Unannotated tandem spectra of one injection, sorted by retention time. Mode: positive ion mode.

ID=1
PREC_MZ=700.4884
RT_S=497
# Product m/z|rel. int. %
87.0492|41
117.0951|70
131.0744|100
133.0921|41
175.1367|71
184.0769|58
233.1765|41
663.9360|51
664.4439|50
681.4275|40

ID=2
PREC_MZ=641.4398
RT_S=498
# Product m/z|rel. int. %
115.0804|31
117.0606|41
117.0954|45
157.1264|30
175.1000|28
175.1393|44
389.2551|26
447.2645|32
612.4182|100
612.9125|66

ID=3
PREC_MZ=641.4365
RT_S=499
# Product m/z|rel. int. %
117.0961|37
175.1371|44
233.1782|28
313.2039|20
389.2426|23
447.2697|23
535.3484|19
612.4172|100
612.9199|45
613.4250|20

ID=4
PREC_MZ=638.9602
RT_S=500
# Product m/z|rel. int. %
117.0953|60
157.1073|34
447.2664|31
447.2909|42
581.2471|32
612.4124|96
612.9191|61
613.4183|36
635.4334|100
635.9381|48

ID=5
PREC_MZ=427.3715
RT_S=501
# Product m/z|rel. int. %
83.0908|5
137.1012|7
149.1001|10
163.1145|11
165.0951|100
166.0958|7
177.0949|13
191.1105|15
203.1095|9
205.1264|15

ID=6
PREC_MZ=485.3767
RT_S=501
# Product m/z|rel. int. %
483.3801|100

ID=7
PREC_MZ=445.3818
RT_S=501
# Product m/z|rel. int. %
137.0997|9
149.1010|9
165.0950|100
166.0985|13
177.0962|13
191.1086|11
203.1080|9
205.1247|19
231.1405|10
427.3588|12

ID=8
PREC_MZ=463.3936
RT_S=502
# Product m/z|rel. int. %
149.1001|8
163.1156|10
165.0946|100
166.0981|10
177.0943|12
191.1093|15
205.1262|21
231.1415|9
427.3596|23
428.3617|10

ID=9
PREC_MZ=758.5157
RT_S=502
# Product m/z|rel. int. %
87.0484|43
99.0864|41
117.0947|100
157.1251|57
175.1363|89
177.1191|42
233.1795|66
313.2006|42
389.2489|43
447.2897|50

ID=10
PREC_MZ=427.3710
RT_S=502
# Product m/z|rel. int. %
109.1033|14
137.1016|9
149.0998|14
163.1177|17
165.0951|100
166.0983|8
177.0959|25
191.1079|12
203.1125|7
205.1244|11

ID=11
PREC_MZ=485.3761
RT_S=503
# Product m/z|rel. int. %
482.3634|46
483.3833|100

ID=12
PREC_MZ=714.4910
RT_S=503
# Product m/z|rel. int. %
87.0488|35
103.0435|26
108.0900|62
115.0812|36
117.0948|100
175.1366|78
233.1756|42
419.2231|31
651.4044|28
709.4372|30

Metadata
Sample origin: Mus musculus
Mass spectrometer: impact
Material: feces
Latitude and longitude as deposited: 32.84 N, 117.26 W
Extract: 50% methanol
Treatment: Trypanosoma cruzi infection (CL+Luc)
Health: Chagas disease (infected)
Time: day 28 post-infection
Infection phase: post
Method: LC-MS C18 positive ESI, maXis Impact
